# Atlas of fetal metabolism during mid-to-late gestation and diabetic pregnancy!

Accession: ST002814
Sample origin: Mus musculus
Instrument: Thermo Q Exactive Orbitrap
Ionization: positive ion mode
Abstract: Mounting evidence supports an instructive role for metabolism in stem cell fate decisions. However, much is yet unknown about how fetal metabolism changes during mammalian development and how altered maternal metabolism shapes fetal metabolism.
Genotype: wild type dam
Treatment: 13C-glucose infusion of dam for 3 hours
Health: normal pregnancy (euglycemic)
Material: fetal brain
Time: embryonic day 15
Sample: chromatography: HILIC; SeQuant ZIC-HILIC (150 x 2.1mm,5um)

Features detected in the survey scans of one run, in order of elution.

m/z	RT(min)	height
159.101	2.27	3.3e4
400.243	2.32	1.2e5
212.061	2.32	1.1e5
213.094	2.32	6.1e4
282.304	2.32	5.0e4
155.081	2.32	4.7e4
203.127	2.32	2.9e4
509.184	2.38	9.8e4
86.061	2.38	9.3e4
120.056	2.38	5.5e4
132.102	2.38	4.6e4
134.081	2.38	3.9e4
202.053	2.38	2.9e4
190.050	2.43	5.0e4
223.117	2.43	4.2e4
277.118	2.43	4.2e4
218.175	2.43	3.5e4
194.138	2.43	3.0e4
189.148	2.43	2.4e4
205.126	2.43	2.3e4
246.170	2.48	1.8e5
150.058	2.53	7.5e4
123.020	2.53	7.0e4
404.327	2.53	5.8e4
123.060	2.53	3.9e4
127.050	2.53	3.6e4
237.196	2.53	3.2e4
304.299	2.53	3.1e4
171.138	2.53	2.1e4
160.097	2.59	1.2e5
154.050	2.59	7.6e4
102.055	2.59	5.6e4
159.113	2.59	5.4e4
124.052	2.59	4.8e4
136.039	2.59	3.3e4
175.048	2.59	2.3e4
144.982	2.65	2.0e5
146.980	2.65	8.8e4
123.018	2.65	6.1e4
161.092	2.65	4.6e4
123.070	2.65	3.8e4
157.097	2.65	2.4e4
177.066	2.65	2.4e4
176.037	2.70	9.7e4
123.051	2.70	3.9e4
170.092	2.70	3.6e4
233.150	2.70	2.7e4
252.048	2.70	1.5e4
434.334	2.70	1.4e4
144.065	2.75	1.3e5
234.133	2.75	1.2e5
309.326	2.75	5.2e4
244.154	2.75	3.8e4
187.096	2.75	1.9e4
461.180	2.75	1.6e4
147.076	2.80	6.3e4
262.024	2.80	5.9e4
380.086	2.80	3.6e4
212.115	2.80	2.6e4
247.173	2.80	2.3e4
212.091	2.86	1.8e5
212.014	2.86	1.2e5
115.050	2.86	3.6e4
162.149	2.86	2.6e4
147.026	2.86	1.8e4
129.066	2.86	1.3e4
271.074	2.91	1.6e5
212.078	2.91	2.4e4
104.072	2.91	1.8e4
216.066	2.91	1.8e4
282.253	2.91	1.7e4
89.108	2.91	1.2e4
164.067	2.96	5.5e4
136.021	2.96	5.3e4
148.133	2.96	5.1e4
445.164	2.96	4.7e4
189.123	2.96	4.5e4
282.295	2.96	4.5e4
269.160	2.96	2.2e4
297.144	2.96	2.2e4
159.076	2.96	1.4e4
286.103	3.01	1.1e5
240.102	3.01	5.0e4
142.086	3.01	4.5e4
150.055	3.01	4.1e4
154.061	3.01	3.6e4
232.247	3.01	3.2e4
212.132	3.01	3.0e4
232.142	3.01	2.9e4
168.102	3.01	2.2e4
259.165	3.01	2.1e4
133.079	3.01	1.9e4
279.133	3.01	1.8e4
104.099	3.01	1.7e4
186.076	3.01	1.6e4
109.032	3.01	1.5e4
247.129	3.01	1.4e4
256.058	3.07	2.6e4
260.160	3.07	2.6e4
229.082	3.07	2.4e4
233.151	3.07	2.3e4
232.115	3.07	2.3e4
462.150	3.07	2.1e4
146.007	3.07	1.9e4
243.137	3.07	1.5e4
308.085	3.07	1.4e4
145.097	3.07	1.2e4
224.128	3.07	1.2e4
283.103	3.12	2.0e5
312.130	3.12	8.7e4
212.179	3.12	7.4e4
281.295	3.12	5.2e4
282.223	3.12	3.0e4
232.144	3.12	2.4e4
232.249	3.12	2.3e4
173.081	3.12	2.3e4
170.081	3.12	2.2e4
219.080	3.12	1.8e4
128.953	3.12	1.7e4
85.028	3.12	1.6e4
219.018	3.12	1.2e4
206.081	3.17	1.6e5
151.061	3.17	1.2e5
164.037	3.17	6.4e4
219.134	3.17	5.0e4
377.145	3.17	3.0e4
232.062	3.17	2.9e4
305.085	3.17	2.2e4
254.102	3.22	5.3e4
223.108	3.22	3.2e4
232.191	3.22	2.6e4
160.060	3.22	1.8e4
186.124	3.22	1.5e4
391.960	3.22	1.4e4
386.166	3.22	1.3e4
169.061	3.28	6.8e4
74.061	3.28	2.9e4
232.058	3.28	2.0e4
225.090	3.28	1.7e4
167.081	3.28	1.3e4
317.153	3.28	1.3e4
178.053	3.33	5.2e4
220.097	3.33	2.9e4
179.063	3.33	2.6e4
156.998	3.33	2.2e4
396.915	3.33	1.4e4
405.199	3.33	1.4e4
150.120	3.33	1.3e4
452.321	3.33	1.3e4
166.050	3.33	1.2e4
177.054	3.33	9.6e3
276.195	3.38	9.0e4
113.035	3.38	7.9e4
228.268	3.38	4.2e4
257.112	3.38	3.8e4
224.091	3.38	3.4e4
220.135	3.38	2.7e4
262.192	3.38	2.1e4
217.082	3.38	2.0e4
277.095	3.38	1.4e4
268.098	3.38	1.3e4
168.096	3.38	1.2e4
136.076	3.38	1.1e4
220.080	3.44	1.7e5
453.187	3.44	1.1e5
165.086	3.44	9.3e4
479.191	3.44	3.5e4
150.112	3.44	3.3e4
346.073	3.44	2.9e4
98.023	3.44	2.8e4
227.102	3.44	2.2e4
274.164	3.44	1.6e4
151.086	3.44	1.5e4
255.105	3.44	1.1e4
220.109	3.49	1.7e5
220.205	3.49	1.3e5
212.087	3.49	9.7e4
220.103	3.49	6.1e4
383.217	3.49	5.1e4
261.120	3.49	5.0e4
217.118	3.49	4.9e4
220.163	3.49	4.5e4
220.073	3.49	4.1e4
265.175	3.49	4.0e4
264.081	3.49	3.8e4
134.060	3.49	2.2e4
251.077	3.49	2.1e4
171.100	3.49	1.5e4
242.139	3.49	1.4e4
316.150	3.49	1.4e4
88.022	3.49	1.3e4
187.096	3.49	1.1e4
461.210	3.54	1.6e5
258.073	3.54	1.5e5
221.034	3.54	1.8e4
221.059	3.54	1.5e4
480.231	3.54	1.4e4
311.126	3.54	1.4e4
284.196	3.54	1.3e4
231.124	3.54	9.8e3
228.232	3.60	1.6e5
184.097	3.60	1.2e5
246.114	3.60	1.1e5
220.085	3.60	1.1e5
220.128	3.60	9.8e4
221.115	3.60	8.0e4
242.112	3.60	5.8e4
220.089	3.60	2.7e4
242.095	3.60	1.9e4
154.086	3.60	1.0e4
220.152	3.65	1.7e5
220.203	3.65	1.6e5
220.034	3.65	1.1e5
139.050	3.65	7.7e4
390.222	3.65	4.4e4
188.092	3.65	3.1e4
135.075	3.65	2.6e4
245.118	3.65	2.5e4
175.108	3.65	2.1e4
434.038	3.65	2.0e4
302.305	3.65	1.7e4
143.070	3.65	1.4e4
212.069	3.65	1.4e4
237.123	3.65	1.3e4
469.195	3.65	1.2e4
245.149	3.70	1.7e5
146.081	3.70	1.7e5
276.180	3.70	1.5e5
220.029	3.70	1.0e5
324.091	3.70	9.2e4
90.055	3.70	8.9e4
182.056	3.70	8.3e4
245.095	3.70	6.1e4
342.201	3.70	4.8e4
220.132	3.70	4.5e4
134.072	3.70	4.0e4
214.068	3.70	3.3e4
182.048	3.70	3.0e4
355.171	3.70	2.9e4
427.154	3.70	2.4e4
139.042	3.70	2.0e4
126.066	3.70	1.9e4
271.092	3.70	1.7e4
223.096	3.70	1.7e4
300.289	3.70	1.5e4
212.060	3.76	1.0e5
220.144	3.76	9.9e4
220.157	3.76	6.9e4
258.169	3.76	4.8e4
206.048	3.76	2.5e4
210.133	3.76	1.8e4
136.044	3.76	1.7e4
225.134	3.76	1.4e4
213.052	3.76	1.3e4
235.117	3.76	1.2e4
333.176	3.81	1.3e5
215.139	3.81	1.1e5
195.096	3.81	6.8e4
114.053	3.81	6.2e4
137.059	3.81	3.3e4
401.101	3.81	2.6e4
253.093	3.81	1.9e4
325.143	3.81	1.5e4
99.056	3.81	1.0e4
168.032	3.86	2.3e5
146.081	3.86	1.7e5
171.076	3.86	1.4e5
325.153	3.86	1.1e5
166.078	3.86	7.8e4
115.063	3.86	6.4e4
146.117	3.86	6.0e4
190.014	3.86	5.0e4
227.125	3.86	4.5e4
185.059	3.86	4.2e4
211.996	3.86	3.6e4
136.048	3.86	3.2e4
234.982	3.86	2.8e4
115.087	3.86	2.4e4
124.039	3.86	1.9e4
278.187	3.86	1.8e4
416.027	3.86	1.6e4
156.065	3.86	1.6e4
270.109	3.86	1.5e4
158.170	3.86	1.4e4
145.069	3.86	1.4e4
832.581	3.86	1.2e4
229.154	3.91	1.6e5
114.033	3.91	6.3e4
114.079	3.91	5.3e4
242.157	3.91	4.7e4
326.145	3.91	4.2e4
114.071	3.91	4.2e4
200.092	3.91	3.6e4
126.022	3.91	3.0e4
423.083	3.91	2.5e4
186.076	3.91	2.2e4
188.038	3.91	2.1e4
169.133	3.91	2.1e4
169.086	3.91	1.9e4
215.102	3.91	1.8e4
208.064	3.91	1.8e4
346.160	3.91	1.7e4
236.112	3.91	1.6e4
173.092	3.91	1.5e4
411.174	3.91	1.4e4
166.065	3.96	1.1e5
103.054	3.96	7.8e4
166.100	3.96	5.4e4
333.110	3.96	4.8e4
149.081	3.96	4.3e4
212.052	3.96	3.7e4
212.115	3.96	2.9e4
138.055	3.96	2.2e4
248.064	3.96	2.1e4
262.143	3.96	2.0e4
246.144	3.96	2.0e4
166.069	3.96	1.9e4
346.131	3.96	1.9e4
170.092	3.96	1.6e4
446.069	3.96	1.5e4
132.025	3.96	1.2e4
166.080	4.02	2.0e5
200.237	4.02	1.6e5
212.176	4.02	1.2e5
166.117	4.02	7.6e4
181.052	4.02	7.0e4
118.065	4.02	6.5e4
382.200	4.02	4.7e4
355.092	4.02	4.5e4
120.115	4.02	4.4e4
218.102	4.02	4.0e4
152.057	4.02	3.9e4
244.063	4.02	3.6e4
148.133	4.02	3.1e4
410.173	4.02	3.0e4
437.169	4.02	2.6e4
107.049	4.02	2.5e4
383.180	4.02	2.2e4
415.210	4.02	1.6e4
131.107	4.02	1.5e4
489.169	4.02	1.5e4
158.138	4.02	1.4e4
274.273	4.02	1.3e4
317.153	4.02	1.1e4
505.220	4.02	1.1e4
166.093	4.07	2.3e5
166.079	4.07	2.1e5
404.217	4.07	1.6e5
188.068	4.07	1.6e5
212.127	4.07	1.4e5
413.123	4.07	1.3e5
141.066	4.07	1.2e5
103.055	4.07	1.1e5
166.095	4.07	1.1e5
149.060	4.07	1.0e5
210.050	4.07	8.0e4
131.049	4.07	6.8e4
190.086	4.07	5.8e4
207.113	4.07	5.1e4
152.037	4.07	4.8e4
174.076	4.07	4.5e4
472.181	4.07	4.2e4
357.165	4.07	3.7e4
77.038	4.07	3.3e4
212.137	4.07	3.3e4
212.074	4.07	3.3e4
327.154	4.07	3.2e4
269.149	4.07	2.9e4
548.295	4.07	2.9e4
352.123	4.07	2.7e4
116.062	4.07	2.6e4
246.133	4.07	2.6e4
91.054	4.07	2.6e4
212.117	4.07	2.4e4
297.144	4.07	2.3e4
180.032	4.07	2.1e4
221.148	4.07	2.0e4
393.201	4.07	1.8e4
252.090	4.07	1.8e4
171.171	4.07	1.5e4
198.043	4.07	1.3e4
478.253	4.07	1.3e4
785.584	4.07	1.3e4
278.211	4.07	1.1e4
212.012	4.12	1.3e5
166.092	4.12	1.2e5
212.084	4.12	1.1e5
166.057	4.12	8.4e4
213.094	4.12	7.4e4
189.073	4.12	4.9e4
336.191	4.12	4.8e4
120.045	4.12	4.0e4
478.146	4.12	3.9e4
302.159	4.12	3.8e4
212.108	4.12	3.6e4
624.209	4.12	2.5e4
120.076	4.12	2.5e4
203.102	4.12	2.2e4
150.076	4.12	1.8e4
171.099	4.12	1.7e4
